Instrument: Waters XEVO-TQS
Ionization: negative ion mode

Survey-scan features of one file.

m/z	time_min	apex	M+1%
96.980	1.63	2.4e6	-
286.499	1.67	3.1e6	-
314.469	1.67	2.6e6	-
156.569	1.67	2.4e6	-
371.690	1.73	8.7e6	-
372.522	1.73	8.6e6	-
372.074	1.73	7.0e6	-
210.781	1.73	3.1e6	-
208.477	1.77	2.9e6	-
274.850	1.77	2.7e6	-
412.589	1.77	2.1e6	-
286.755	1.80	3.3e6	-
313.189	1.80	2.5e6	-
157.081	1.80	2.4e6	-
97.108	1.80	2.1e6	-
508.917	1.84	4.3e6	-
552.056	1.84	2.4e6	-
208.349	1.84	2.4e6	-
552.184	1.84	2.1e6	-
370.090	1.87	6.9e6	-
510.709	1.87	2.6e6	-
372.394	1.90	5.5e6	-
509.301	1.90	3.7e6	-
286.563	1.90	3.0e6	-
510.773	1.90	2.5e6	-
274.722	1.90	2.0e6	-
373.034	1.94	5.3e6	-
510.261	1.94	3.1e6	-
96.532	1.94	2.8e6	-
262.945	1.94	2.5e6	-
628.542	1.94	2.3e6	-
412.397	1.94	2.3e6	-
510.581	1.94	2.2e6	-
432.047	1.97	2.9e6	-
432.367	1.97	2.6e6	-
448.880	1.97	2.5e6	-
95.316	1.97	2.0e6	-
508.341	2.01	6.0e6	-
508.213	2.01	5.0e6	-
509.173	2.01	4.0e6	-
412.781	2.01	3.0e6	-
431.663	2.01	2.5e6	-
510.645	2.01	2.2e6	-
448.944	2.01	2.0e6	-
156.441	2.01	2.0e6	-
508.597	2.04	7.7e6	-
508.853	2.04	5.3e6	-
412.909	2.04	3.3e6	-
287.075	2.04	2.6e6	-
263.073	2.04	2.6e6	-
509.813	2.04	2.5e6	-
274.786	2.04	2.5e6	-
96.916	2.04	2.5e6	-
552.568	2.04	2.5e6	-
448.240	2.04	2.4e6	-
628.094	2.04	2.1e6	-
430.126	2.07	6.2e6	-
431.919	2.07	2.8e6	-
235.231	2.07	2.6e6	-
628.286	2.07	2.3e6	-
186.587	2.07	2.2e6	-
286.883	2.07	2.1e6	-
510.197	2.11	2.6e6	-
431.855	2.11	2.6e6	-
155.352	2.11	2.5e6	-
286.947	2.11	2.4e6	-
448.176	2.11	2.3e6	-
310.501	2.14	2.8e7	-
235.167	2.14	5.3e6	-
217.245	2.14	2.9e6	-
155.544	2.14	2.7e6	-
430.318	2.18	7.8e6	-
448.432	2.18	3.2e6	-
232.159	2.18	2.7e6	-
208.413	2.18	2.3e6	-
449.008	2.18	2.2e6	-
412.845	2.18	2.0e6	-
412.973	2.21	2.9e6	-
431.983	2.21	2.1e6	-
156.185	2.21	2.0e6	-
509.557	2.24	3.5e6	-
552.312	2.24	2.0e6	-
286.371	2.24	1.9e6	-
412.525	2.28	3.8e6	-
412.717	2.28	3.5e6	-
186.651	2.28	2.0e6	-
210.973	2.28	1.9e6	-
430.702	2.31	9.4e6	-
430.190	2.31	5.2e6	-
431.023	2.31	4.3e6	-
431.279	2.31	4.2e6	-
155.480	2.31	3.4e6	-
628.734	2.31	2.8e6	-
96.724	2.35	2.3e6	-
215.133	2.35	2.0e6	-
371.434	2.38	7.2e6	-
214.493	2.38	3.7e6	-
432.303	2.38	2.9e6	-
510.133	2.38	2.0e6	-
508.021	2.41	4.1e6	-
509.813	2.41	3.1e6	-
412.589	2.41	2.7e6	-
373.866	2.41	2.1e6	-
214.301	2.41	2.0e6	-
629.054	2.41	1.9e6	-
274.274	2.41	1.9e6	-
412.781	2.45	2.1e6	-
550.328	2.55	4.5e6	-
550.776	2.55	4.0e6	-
432.687	2.55	2.8e6	-
432.751	2.55	2.7e6	-
550.008	2.55	2.4e6	-
208.925	2.55	2.3e6	-
412.845	2.55	1.9e6	-
431.855	2.62	2.9e6	-
155.672	2.62	2.9e6	-
412.205	2.62	2.5e6	-
510.453	2.62	2.4e6	-
412.461	2.62	2.4e6	-
286.435	2.62	2.3e6	-
510.325	2.62	2.2e6	-
628.670	2.62	2.2e6	-
430.574	2.65	9.0e6	-
508.277	2.65	6.8e6	-
431.791	2.65	4.1e6	-
509.493	2.65	2.9e6	-
431.919	2.65	2.6e6	-
274.722	2.65	2.3e6	-
510.837	2.65	2.2e6	-
286.563	2.68	2.3e6	-
155.416	2.72	2.5e6	-
509.941	2.72	2.5e6	-
156.505	2.72	2.2e6	-
550.136	2.75	3.4e6	-
552.632	2.75	2.6e6	-
628.990	2.75	2.6e6	-
313.829	2.75	2.6e6	-
552.312	2.75	2.3e6	-
550.904	2.82	2.3e6	-
552.568	2.82	2.0e6	-
371.498	2.85	7.3e6	-
510.133	2.85	2.9e6	-
432.623	2.85	2.6e6	-
96.660	2.85	2.0e6	-
371.306	2.89	8.3e6	-
550.200	2.89	4.6e6	-
550.712	2.89	4.2e6	-
550.456	2.89	4.1e6	-
509.749	2.89	3.4e6	-
286.691	2.89	2.8e6	-
373.162	2.89	2.3e6	-
286.947	2.89	2.1e6	-
552.248	2.89	2.1e6	-
551.672	2.89	1.9e6	-
552.376	2.89	1.9e6	-
96.916	2.92	2.5e6	-
550.648	2.96	3.3e6	-
412.781	2.96	2.2e6	-
510.645	2.96	2.2e6	-
175.258	2.96	2.0e6	-
448.304	2.99	3.6e6	-
274.530	2.99	2.9e6	-
208.349	2.99	2.6e6	-
155.608	3.02	3.2e6	-
628.222	3.02	2.4e6	-
510.773	3.02	2.3e6	-
430.894	3.06	6.4e6	-
510.517	3.06	3.0e6	-
96.788	3.06	2.5e6	-
156.569	3.06	2.3e6	-
288.675	3.06	2.2e6	-
430.958	3.09	5.9e6	-
449.008	3.09	2.8e6	-
95.316	3.09	2.5e6	-
412.909	3.09	2.1e6	-
448.368	3.13	3.2e6	-
628.734	3.13	2.4e6	-
551.224	3.13	2.2e6	-
286.371	3.13	2.2e6	-
286.819	3.16	3.5e6	-
448.240	3.19	3.3e6	-
552.120	3.23	2.4e6	-
412.589	3.23	2.1e6	-
287.011	3.23	1.9e6	-
174.426	3.26	5.5e6	-
431.471	3.26	3.9e6	-
432.175	3.26	2.3e6	-
156.441	3.26	2.1e6	-
262.753	3.26	2.1e6	-
431.407	3.30	3.2e6	-
432.303	3.30	2.5e6	-
630.014	3.30	2.3e6	-
510.709	3.30	2.0e6	-
156.120	3.30	2.0e6	-
140.823	3.33	2.2e6	-
628.606	3.33	2.2e6	-
628.670	3.33	2.2e6	-
232.159	3.36	2.3e6	-
141.079	3.36	2.1e6	-
412.653	3.40	2.6e6	-
